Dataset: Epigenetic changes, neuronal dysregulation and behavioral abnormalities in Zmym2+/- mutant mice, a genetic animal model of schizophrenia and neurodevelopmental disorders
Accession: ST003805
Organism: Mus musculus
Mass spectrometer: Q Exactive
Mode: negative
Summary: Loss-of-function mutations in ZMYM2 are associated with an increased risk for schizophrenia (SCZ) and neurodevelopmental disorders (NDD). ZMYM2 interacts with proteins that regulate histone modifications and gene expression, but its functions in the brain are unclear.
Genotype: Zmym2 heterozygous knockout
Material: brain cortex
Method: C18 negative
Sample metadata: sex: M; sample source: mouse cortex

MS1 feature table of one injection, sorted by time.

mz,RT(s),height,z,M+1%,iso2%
120.057,929,4.0e5,-,-,-
109.000,929,4.0e5,-,-,-
186.078,929,3.2e5,-,-,-
149.982,929,2.9e5,-,-,-
149.988,930,1.4e6,-,-,-
109.000,930,4.5e5,-,-,-
149.975,930,3.5e5,-,-,-
146.011,930,2.5e6,-,-,-
133.999,930,2.4e6,-,-,-
110.007,930,2.3e6,-,-,-
145.052,930,1.4e6,-,-,-
149.988,930,1.2e6,-,-,-
107.044,930,1.1e6,-,-,-
83.025,930,1.1e6,-,-,-
133.052,930,9.6e5,-,-,-
90.009,930,6.3e5,-,-,-
157.052,930,6.2e5,-,-,-
121.052,930,5.9e5,-,-,-
92.025,930,5.7e5,-,-,-
186.078,930,4.0e5,-,-,-
79.957,930,3.8e5,-,-,-
132.057,930,3.4e5,-,-,-
163.062,930,3.3e5,-,-,-
198.991,930,2.8e5,-,-,-
150.015,930,2.7e5,-,-,-
149.966,931,3.0e5,-,-,-
83.025,932,7.6e5,-,-,-
145.052,932,6.2e5,-,-,-
130.041,932,4.9e5,-,-,-
92.025,932,3.3e5,-,-,-
172.063,932,3.2e5,-,-,-
121.052,932,3.0e5,-,-,-
110.008,933,1.9e6,-,-,-
149.999,934,1.4e6,-,-,-
134.894,934,1.1e6,-,-,-
107.036,935,5.9e5,-,-,-
150.014,935,4.4e5,-,-,-
149.981,935,3.7e5,-,-,-
110.007,935,2.3e6,-,-,-
150.006,935,4.2e5,-,-,-
149.976,937,6.2e5,-,-,-
109.000,938,4.0e5,-,-,-
212.075,938,1.2e6,-,-,-
107.044,938,6.9e5,-,-,-
90.010,938,6.1e5,-,-,-
109.000,939,3.6e5,-,-,-
110.007,939,2.4e6,-,-,-
106.041,940,1.4e6,-,-,-
80.965,940,2.6e5,-,-,-
212.075,940,1.3e6,-,-,-
149.975,941,1.0e6,-,-,-
150.010,941,7.9e5,-,-,-
150.008,941,4.5e5,-,-,-
149.749,941,3.3e5,-,-,-
150.013,941,6.1e5,-,-,-
795.550,941,4.9e5,1,47,-
149.977,941,4.9e5,-,-,-
212.075,942,7.1e5,-,-,-
152.986,942,4.0e5,-,-,-
149.980,942,3.1e5,-,-,-
133.999,942,2.5e6,-,-,-
158.939,942,1.6e6,-,-,-
149.988,942,1.6e6,-,-,-
149.989,942,1.5e6,-,-,-
94.981,942,1.1e6,-,-,-
821.565,942,1.1e6,1,46,-
188.986,942,8.4e5,-,-,-
146.976,942,6.8e5,-,-,-
124.971,942,5.8e5,-,-,-
79.957,942,4.9e5,-,-,-
80.965,942,3.3e5,-,-,-
140.986,942,3.3e5,-,-,-
107.036,943,1.0e6,-,-,-
131.036,943,9.5e5,-,-,-
188.966,943,5.6e5,-,-,-
130.041,943,2.8e5,-,-,-
149.973,943,2.6e5,-,-,-
150.021,943,2.8e5,-,-,-
212.075,944,2.3e6,1,13,-
110.008,945,2.0e6,-,-,-
109.001,945,3.1e5,-,-,-
107.036,945,1.5e6,-,-,-
150.011,946,3.8e5,-,-,-
149.749,946,2.6e5,-,-,-
131.036,946,8.8e5,-,-,-
149.981,946,4.7e5,-,-,-
158.975,947,4.0e5,-,-,-
109.000,947,5.6e5,-,-,-
79.957,947,4.4e5,-,-,-
149.975,948,8.2e5,-,-,-
149.988,948,2.2e6,-,-,-
149.988,948,2.2e6,-,-,-
182.977,948,2.7e5,-,-,-
220.976,949,1.5e6,-,-,-
149.980,949,5.9e5,1,17,-
202.965,949,3.0e5,-,-,-
123.979,949,3.0e5,-,-,-
149.976,949,7.1e5,1,14,-
79.957,949,4.6e5,-,-,-
112.985,949,4.6e5,-,-,-
149.944,950,3.6e5,-,-,-
149.989,950,1.7e6,-,-,-
212.075,951,2.1e6,-,-,-
90.009,951,1.5e6,-,-,-
109.999,951,3.6e5,-,-,-
117.929,951,1.6e6,-,-,-
135.895,952,1.9e6,-,-,-
212.075,952,9.6e5,-,-,-
150.020,952,3.3e5,-,-,-
85.999,952,4.7e5,-,-,-
149.967,952,3.2e5,-,-,-
131.036,953,1.1e6,-,-,-
90.009,953,8.0e5,-,-,-
149.988,954,1.7e6,-,-,-
109.001,954,4.6e5,-,-,-
79.957,954,4.2e5,-,-,-
134.976,954,4.7e5,-,-,-
134.889,955,2.7e5,-,-,-
109.001,955,5.5e5,-,-,-
118.927,955,5.4e5,-,-,-
150.006,955,4.9e5,-,-,-
149.980,955,4.8e5,-,-,-
132.900,956,2.0e6,-,-,-
161.913,956,1.9e6,-,-,-
149.976,956,9.5e5,1,16,-
150.013,956,7.8e5,-,-,-
136.999,956,6.1e5,-,-,-
99.926,956,4.0e5,-,-,-
109.009,956,3.1e5,-,-,-
145.052,956,1.8e6,-,-,-
107.044,956,1.5e6,-,-,-
133.052,956,1.1e6,-,-,-
157.052,956,1.0e6,-,-,-
130.041,956,9.6e5,-,-,-
120.057,956,6.5e5,-,-,-
109.008,956,6.2e5,-,-,-
93.009,956,5.7e5,-,-,-
149.749,956,5.2e5,-,-,-
121.052,956,5.1e5,-,-,-
213.089,956,4.1e5,-,-,-
115.004,956,4.0e5,-,-,-
102.010,956,2.9e5,-,-,-
150.008,957,5.3e5,-,-,-
134.900,957,3.2e5,-,-,-
109.001,957,5.1e5,-,-,-
137.892,957,1.9e6,-,-,-
150.008,957,4.7e5,-,-,-
149.999,958,2.0e6,-,-,-
212.075,958,1.4e6,-,-,-
150.007,958,7.6e5,-,-,-
79.957,958,3.9e5,-,-,-
149.975,958,1.1e6,-,-,-
222.991,958,4.4e5,-,-,-
843.550,958,3.3e5,1,45,-
265.162,958,3.0e5,-,-,-
249.976,959,6.6e5,-,-,-
140.986,959,3.4e5,-,-,-
149.988,959,2.6e6,-,-,-
150.012,959,1.4e6,-,-,-
118.927,959,7.8e5,-,-,-
107.008,959,7.6e5,-,-,-
124.971,959,6.2e5,-,-,-
121.004,959,3.2e5,-,-,-
134.909,959,2.8e5,-,-,-
82.954,959,2.7e5,-,-,-
116.924,959,2.6e5,-,-,-
212.075,959,9.7e5,-,-,-
93.009,959,5.4e5,-,-,-
102.010,959,4.0e5,-,-,-
145.016,959,3.9e5,-,-,-
134.879,960,3.5e5,-,-,-
118.005,960,1.4e6,-,-,-
94.004,960,6.2e5,-,-,-
170.011,961,1.1e6,-,-,-
118.927,961,9.1e5,-,-,-
198.005,961,6.3e5,-,-,-
134.889,961,5.5e5,-,-,-
147.014,961,4.7e5,-,-,-
129.970,961,4.2e5,-,-,-
122.996,961,3.0e5,-,-,-
151.998,961,2.5e6,-,-,-
162.970,961,1.9e6,-,-,-
205.000,961,6.7e5,-,-,-
150.241,961,6.0e5,-,-,-
97.988,961,4.3e5,-,-,-
267.153,961,3.3e5,-,-,-
300.152,961,3.3e5,-,-,-
152.001,961,3.2e5,-,-,-
96.009,961,3.0e5,-,-,-
243.027,961,2.9e5,-,-,-
190.957,961,2.6e5,-,-,-
185.994,961,2.6e5,-,-,-
212.075,961,1.2e6,-,-,-
110.001,961,5.4e5,-,-,-
134.889,962,6.4e5,-,-,-
181.025,962,2.6e5,-,-,-
109.000,962,5.3e5,-,-,-
173.994,962,3.8e5,-,-,-
152.018,962,1.1e6,-,-,-
114.934,963,2.3e6,-,-,-
134.900,963,7.0e5,-,-,-
134.890,963,5.0e5,-,-,-
149.979,963,4.4e5,-,-,-
107.996,963,2.8e5,-,-,-
150.012,964,1.4e6,-,-,-
149.978,964,1.1e6,-,-,-
150.006,964,5.8e5,-,-,-
134.911,964,4.5e5,-,-,-
109.016,964,3.3e5,-,-,-
134.881,964,3.1e5,-,-,-
118.927,964,1.3e6,-,-,-
124.004,965,5.1e5,-,-,-
161.994,965,4.9e5,-,-,-
126.970,965,4.7e5,-,-,-
116.921,965,3.7e5,-,-,-
212.075,965,1.9e6,-,-,-
90.009,965,9.1e5,-,-,-
150.004,965,9.1e5,-,-,-
136.898,965,5.7e5,-,-,-
150.020,965,4.4e5,-,-,-
97.988,965,4.0e5,-,-,-
149.981,966,6.7e5,-,-,-
118.927,966,1.2e6,-,-,-
136.898,966,6.7e5,-,-,-
148.999,966,3.2e5,-,-,-
397.077,967,4.2e5,-,-,-
141.923,967,1.5e6,-,-,-
136.886,967,2.7e5,-,-,-
212.075,967,1.8e6,-,-,-
109.000,967,5.9e5,-,-,-
150.006,968,5.6e5,-,-,-
116.924,968,5.6e5,-,-,-
149.944,968,5.0e5,-,-,-
149.988,968,2.5e6,-,-,-
134.879,968,2.9e5,-,-,-
90.986,968,1.1e6,-,-,-
208.976,968,9.7e5,-,-,-
149.975,968,8.5e5,-,-,-
116.924,968,7.5e5,-,-,-
85.999,968,6.7e5,-,-,-
116.932,968,6.0e5,-,-,-
150.024,968,4.7e5,-,-,-
150.045,968,3.4e5,-,-,-
309.153,968,3.3e5,-,-,-
118.927,969,2.2e6,-,-,-
136.886,969,3.5e5,-,-,-
212.075,969,1.1e6,-,-,-
134.889,969,9.4e5,-,-,-
109.001,969,5.5e5,-,-,-
116.921,969,5.3e5,-,-,-
163.912,969,2.8e5,-,-,-
160.943,970,3.5e5,-,-,-
134.889,970,8.2e5,-,-,-
136.898,970,7.0e5,-,-,-
149.983,970,6.9e5,-,-,-
150.012,970,6.0e5,-,-,-
80.965,970,5.6e5,-,-,-
311.150,970,3.4e5,-,-,-
134.975,970,3.1e5,-,-,-
217.853,971,3.9e5,-,-,-
134.879,971,2.9e5,-,-,-
149.974,971,4.1e5,-,-,-
149.945,971,3.9e5,-,-,-
149.988,971,1.8e6,-,-,-
136.898,971,8.1e5,-,-,-
116.924,971,7.5e5,-,-,-
116.924,971,6.9e5,-,-,-
216.853,971,1.5e6,-,-,-
106.041,973,1.7e6,-,-,-
138.890,973,1.3e6,-,-,-
116.932,973,8.3e5,-,-,-
133.945,973,4.1e5,-,-,-
116.934,973,4.1e5,-,-,-
150.011,973,3.8e5,-,-,-
180.961,973,3.5e5,-,-,-
281.159,973,2.6e5,-,-,-
96.960,973,4.0e5,-,-,-
250.919,973,2.7e5,-,-,-
161.940,974,1.1e6,-,-,-
134.889,974,9.6e5,-,-,-
113.926,974,3.0e5,-,-,-
134.910,974,4.1e5,-,-,-
99.926,974,1.3e6,-,-,-
187.974,974,4.1e5,-,-,-
212.075,974,2.3e6,-,-,-
150.015,975,5.9e5,-,-,-
118.927,975,2.5e6,1,5,-
101.934,975,3.5e5,-,-,-
323.169,976,4.1e5,1,30,-
144.923,976,4.1e5,-,-,-
100.926,976,2.7e5,-,-,-
156.944,976,1.4e6,-,-,-
162.913,976,8.1e5,-,-,-
149.975,976,7.5e5,-,-,-
159.919,976,4.0e5,-,-,-
179.969,976,3.7e5,-,-,-
249.919,976,2.5e6,-,-,-
149.988,976,1.9e6,-,-,-
99.926,976,1.8e6,-,-,-
125.929,976,1.1e6,-,-,-
107.036,976,8.8e5,-,-,-
90.009,976,8.4e5,-,-,-
150.012,976,8.2e5,-,-,-
311.187,976,5.0e5,-,-,-
109.000,976,4.3e5,-,-,-
118.899,976,3.4e5,-,-,-
114.949,977,1.0e6,-,-,-
411.093,977,8.8e5,-,-,-
321.174,977,7.9e5,-,-,-
79.957,977,3.4e5,-,-,-
107.996,978,5.5e5,-,-,-
149.946,978,3.9e5,-,-,-
183.012,978,6.3e5,-,-,-
138.896,978,2.8e5,-,-,-
118.933,978,7.8e5,-,-,-
150.012,978,7.6e5,-,-,-
222.955,978,3.8e5,-,-,-
109.000,978,3.3e5,-,-,-
160.937,979,8.3e5,-,-,-
250.940,979,7.6e5,-,-,-
149.977,979,6.9e5,-,-,-
116.941,979,3.7e5,-,-,-
116.916,979,3.3e5,-,-,-
152.001,979,3.0e5,-,-,-
116.924,979,8.6e5,-,-,-
134.911,979,3.8e5,-,-,-
149.989,980,1.9e6,-,-,-
309.174,980,1.6e6,-,-,-
192.944,980,9.1e5,-,-,-
116.924,980,8.7e5,-,-,-
116.933,980,8.0e5,-,-,-
134.890,980,7.8e5,-,-,-
314.167,980,7.7e5,-,-,-
136.898,980,7.6e5,-,-,-
280.167,980,7.6e5,-,-,-
295.175,980,3.3e5,-,-,-
149.968,980,3.2e5,-,-,-
116.937,980,2.9e5,-,-,-
150.022,980,2.6e5,-,-,-
107.036,981,1.2e6,-,-,-
99.926,981,1.0e6,-,-,-
116.925,982,8.0e5,-,-,-
118.927,982,2.6e6,-,-,-
150.991,982,2.6e6,-,-,-
210.991,983,5.7e5,-,-,-
109.000,983,3.7e5,-,-,-
116.940,983,2.9e5,-,-,-
150.008,983,4.4e5,-,-,-
116.938,983,2.7e5,-,-,-
150.991,984,2.4e6,-,-,-
118.927,984,2.2e6,-,-,-
212.075,984,2.2e6,-,-,-
107.036,984,5.9e5,-,-,-
134.890,984,6.6e5,-,-,-
116.915,984,4.6e5,-,-,-
134.878,984,4.3e5,-,-,-
138.970,984,2.1e6,-,-,-
150.970,984,8.7e5,-,-,-
136.898,984,5.9e5,-,-,-
109.008,984,3.8e5,-,-,-
109.000,984,3.7e5,-,-,-
116.924,985,6.2e5,-,-,-
90.009,985,1.0e6,-,-,-
134.899,985,7.1e5,-,-,-
136.999,985,6.3e5,-,-,-
224.971,985,5.9e5,-,-,-
327.190,985,8.6e5,-,-,-
425.109,985,4.0e5,-,-,-
327.180,986,2.1e6,-,-,-
310.177,986,3.4e5,-,-,-
397.226,986,3.1e5,-,-,-
421.226,986,3.0e5,-,-,-
201.957,986,3.1e5,-,-,-
150.241,986,2.7e5,-,-,-
136.898,987,6.8e5,-,-,-
116.925,987,6.6e5,-,-,-
150.013,987,5.5e5,-,-,-
134.880,987,3.7e5,-,-,-
116.942,987,2.7e5,-,-,-
341.206,987,2.6e5,-,-,-
149.989,987,2.0e6,-,-,-
149.988,987,1.9e6,-,-,-
150.001,987,1.8e6,-,-,-
323.189,987,1.3e6,1,17,-
284.267,987,1.1e6,-,-,-
134.889,987,7.8e5,-,-,-
134.890,987,7.5e5,-,-,-
194.960,987,6.0e5,-,-,-
367.215,987,5.0e5,-,-,-
149.946,987,3.6e5,-,-,-
109.000,987,3.5e5,-,-,-
131.036,987,2.0e6,-,-,-
122.976,987,2.0e6,-,-,-
145.052,987,1.2e6,-,-,-
133.052,987,8.2e5,-,-,-
107.044,987,7.6e5,-,-,-
90.009,987,6.7e5,-,-,-
149.988,988,1.5e6,-,-,-
353.200,988,7.3e5,1,22,-
90.986,988,5.0e5,-,-,-
